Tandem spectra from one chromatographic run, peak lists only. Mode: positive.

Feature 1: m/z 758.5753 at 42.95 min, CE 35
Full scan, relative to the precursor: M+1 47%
| m/z | rel. int. |
|---|---|
| 478.097 | 100 |
| 496.463 | 31 |
| 502.310 | 46 |
| 520.618 | 17 |
| 575.308 | 59 |
| 617.978 | 35 |

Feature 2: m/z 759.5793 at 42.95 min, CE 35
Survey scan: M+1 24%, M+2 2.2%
| m/z | rel. int. |
|---|---|
| 340.088 | 6 |
| 479.057 | 17 |
| 496.383 | 47 |
| 497.695 | 13 |
| 502.421 | 100 |
| 503.398 | 69 |
| 574.531 | 35 |
| 575.580 | 13 |
| 576.517 | 4 |

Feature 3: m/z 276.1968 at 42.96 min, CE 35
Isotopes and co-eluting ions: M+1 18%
| m/z | rel. int. |
|---|---|
| 189.109 | 15 |
| 248.293 | 100 |

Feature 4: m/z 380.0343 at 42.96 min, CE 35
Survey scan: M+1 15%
| m/z | rel. int. |
|---|---|
| 311.983 | 100 |

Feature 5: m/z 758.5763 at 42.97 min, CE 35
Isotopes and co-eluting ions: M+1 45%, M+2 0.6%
| m/z | rel. int. |
|---|---|
| 478.360 | 34 |
| 496.558 | 100 |
| 502.294 | 56 |
| 502.974 | 8 |
| 519.849 | 7 |
| 575.561 | 4 |
| 690.078 | 12 |
| 736.208 | 11 |
| 740.811 | 8 |

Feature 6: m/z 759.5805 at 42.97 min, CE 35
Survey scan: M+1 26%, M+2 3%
| m/z | rel. int. |
|---|---|
| 354.875 | 17 |
| 442.359 | 14 |
| 478.496 | 100 |
| 496.471 | 87 |
| 497.566 | 34 |
| 502.142 | 68 |
| 503.132 | 40 |
| 503.763 | 45 |
| 520.167 | 62 |
| 700.390 | 22 |

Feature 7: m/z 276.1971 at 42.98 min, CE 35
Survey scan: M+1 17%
| m/z | rel. int. |
|---|---|
| 189.180 | 14 |
| 248.241 | 100 |

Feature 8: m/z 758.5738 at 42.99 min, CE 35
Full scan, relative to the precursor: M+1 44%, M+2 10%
| m/z | rel. int. |
|---|---|
| 419.514 | 17 |
| 478.382 | 78 |
| 496.242 | 77 |
| 502.376 | 100 |
| 512.492 | 9 |
| 520.535 | 10 |
| 575.226 | 62 |
| 618.302 | 39 |
| 659.899 | 11 |
| 714.583 | 12 |

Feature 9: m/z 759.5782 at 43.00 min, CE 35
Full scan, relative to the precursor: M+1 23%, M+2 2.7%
| m/z | rel. int. |
|---|---|
| 478.150 | 20 |
| 478.847 | 10 |
| 479.538 | 8 |
| 496.227 | 100 |
| 497.428 | 19 |
| 502.273 | 75 |
| 503.396 | 12 |
| 520.466 | 17 |
| 521.239 | 5 |
| 735.290 | 20 |

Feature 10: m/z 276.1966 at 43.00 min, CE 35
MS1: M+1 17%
| m/z | rel. int. |
|---|---|
| 189.224 | 19 |
| 248.268 | 100 |
| 258.173 | 5 |

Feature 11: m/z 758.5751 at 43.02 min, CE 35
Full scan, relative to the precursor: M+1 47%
| m/z | rel. int. |
|---|---|
| 400.958 | 7 |
| 478.358 | 100 |
| 490.014 | 15 |
| 496.481 | 80 |
| 502.401 | 56 |
| 520.567 | 33 |
| 573.509 | 28 |
| 575.538 | 31 |
| 617.194 | 7 |

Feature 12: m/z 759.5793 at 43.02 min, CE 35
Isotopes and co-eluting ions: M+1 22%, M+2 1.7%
| m/z | rel. int. |
|---|---|
| 422.135 | 20 |
| 478.549 | 94 |
| 479.583 | 35 |
| 496.342 | 97 |
| 497.437 | 53 |
| 502.386 | 56 |
| 503.480 | 100 |
| 520.412 | 15 |
| 576.833 | 10 |
| 684.472 | 12 |

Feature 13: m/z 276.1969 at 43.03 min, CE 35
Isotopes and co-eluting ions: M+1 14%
| m/z | rel. int. |
|---|---|
| 189.184 | 17 |
| 248.241 | 100 |

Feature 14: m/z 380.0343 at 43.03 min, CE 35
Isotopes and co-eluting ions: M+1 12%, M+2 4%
| m/z | rel. int. |
|---|---|
| 311.895 | 100 |

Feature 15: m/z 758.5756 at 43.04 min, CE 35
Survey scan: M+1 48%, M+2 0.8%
| m/z | rel. int. |
|---|---|
| 478.391 | 47 |
| 496.360 | 31 |
| 502.386 | 100 |
| 504.473 | 7 |
| 575.426 | 47 |

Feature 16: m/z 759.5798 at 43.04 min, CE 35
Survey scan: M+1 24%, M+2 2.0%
| m/z | rel. int. |
|---|---|
| 479.117 | 70 |
| 496.176 | 100 |
| 497.292 | 56 |
| 502.458 | 60 |
| 503.534 | 35 |
| 504.563 | 19 |
| 520.361 | 12 |
| 533.443 | 13 |
| 549.341 | 15 |
| 607.484 | 8 |

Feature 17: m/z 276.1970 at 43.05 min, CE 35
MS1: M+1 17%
| m/z | rel. int. |
|---|---|
| 189.218 | 20 |
| 217.148 | 5 |
| 248.270 | 100 |

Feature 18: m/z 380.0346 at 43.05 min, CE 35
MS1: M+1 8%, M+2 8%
| m/z | rel. int. |
|---|---|
| 311.994 | 100 |

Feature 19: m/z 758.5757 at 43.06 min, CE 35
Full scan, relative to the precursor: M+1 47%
| m/z | rel. int. |
|---|---|
| 443.355 | 14 |
| 478.417 | 26 |
| 493.899 | 4 |
| 496.499 | 70 |
| 502.602 | 100 |
| 573.377 | 8 |
| 575.432 | 8 |

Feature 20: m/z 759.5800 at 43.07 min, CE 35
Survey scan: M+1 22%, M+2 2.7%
| m/z | rel. int. |
|---|---|
| 478.426 | 86 |
| 479.304 | 20 |
| 496.304 | 90 |
| 497.266 | 58 |
| 502.295 | 100 |
| 503.374 | 42 |
| 520.050 | 14 |
| 575.656 | 65 |
| 576.429 | 12 |
| 705.602 | 12 |

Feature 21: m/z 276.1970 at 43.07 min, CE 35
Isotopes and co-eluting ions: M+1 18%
| m/z | rel. int. |
|---|---|
| 189.148 | 16 |
| 248.163 | 100 |

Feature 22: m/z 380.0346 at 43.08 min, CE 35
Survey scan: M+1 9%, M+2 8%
| m/z | rel. int. |
|---|---|
| 311.956 | 100 |

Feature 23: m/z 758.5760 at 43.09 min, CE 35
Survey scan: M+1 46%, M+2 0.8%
| m/z | rel. int. |
|---|---|
| 478.331 | 57 |
| 495.846 | 13 |
| 496.580 | 48 |
| 502.431 | 100 |
| 539.174 | 24 |
| 595.461 | 71 |

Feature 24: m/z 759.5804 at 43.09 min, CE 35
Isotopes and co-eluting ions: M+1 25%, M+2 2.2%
| m/z | rel. int. |
|---|---|
| 355.353 | 8 |
| 443.030 | 9 |
| 478.266 | 39 |
| 479.560 | 29 |
| 485.493 | 19 |
| 496.129 | 64 |
| 497.492 | 33 |
| 502.499 | 100 |
| 503.340 | 80 |
| 521.131 | 17 |

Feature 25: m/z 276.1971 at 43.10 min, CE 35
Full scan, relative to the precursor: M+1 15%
| m/z | rel. int. |
|---|---|
| 121.154 | 7 |
| 190.835 | 7 |
| 212.199 | 17 |
| 240.242 | 4 |
| 248.213 | 100 |
| 257.983 | 5 |
| 259.239 | 8 |
| 266.740 | 10 |

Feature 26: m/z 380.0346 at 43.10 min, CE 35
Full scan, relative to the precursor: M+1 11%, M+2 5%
| m/z | rel. int. |
|---|---|
| 311.900 | 100 |

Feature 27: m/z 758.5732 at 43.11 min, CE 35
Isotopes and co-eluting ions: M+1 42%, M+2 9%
| m/z | rel. int. |
|---|---|
| 295.267 | 7 |
| 419.021 | 11 |
| 478.345 | 85 |
| 496.289 | 100 |
| 502.298 | 49 |
| 503.388 | 7 |
| 520.148 | 5 |
| 575.474 | 39 |
| 577.265 | 22 |
| 693.273 | 14 |

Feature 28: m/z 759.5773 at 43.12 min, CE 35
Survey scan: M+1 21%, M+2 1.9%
| m/z | rel. int. |
|---|---|
| 445.093 | 17 |
| 455.404 | 17 |
| 467.369 | 30 |
| 478.507 | 37 |
| 496.443 | 100 |
| 497.411 | 88 |
| 502.329 | 66 |
| 503.430 | 52 |
| 520.648 | 18 |
| 579.225 | 18 |

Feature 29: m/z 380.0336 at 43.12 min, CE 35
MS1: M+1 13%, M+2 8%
| m/z | rel. int. |
|---|---|
| 311.957 | 100 |

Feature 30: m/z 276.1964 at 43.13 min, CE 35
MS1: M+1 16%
| m/z | rel. int. |
|---|---|
| 188.159 | 20 |
| 189.240 | 22 |
| 192.157 | 9 |
| 211.112 | 13 |
| 212.128 | 16 |
| 231.154 | 14 |
| 234.270 | 12 |
| 248.106 | 100 |
| 258.044 | 11 |
| 266.798 | 49 |

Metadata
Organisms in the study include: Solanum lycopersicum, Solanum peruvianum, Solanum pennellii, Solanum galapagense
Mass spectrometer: LTQ-FT (Thermo Fisher Scientific)
This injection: organism: Solanum habrochaites; cultivar: LA1777; tissue: fruit
Data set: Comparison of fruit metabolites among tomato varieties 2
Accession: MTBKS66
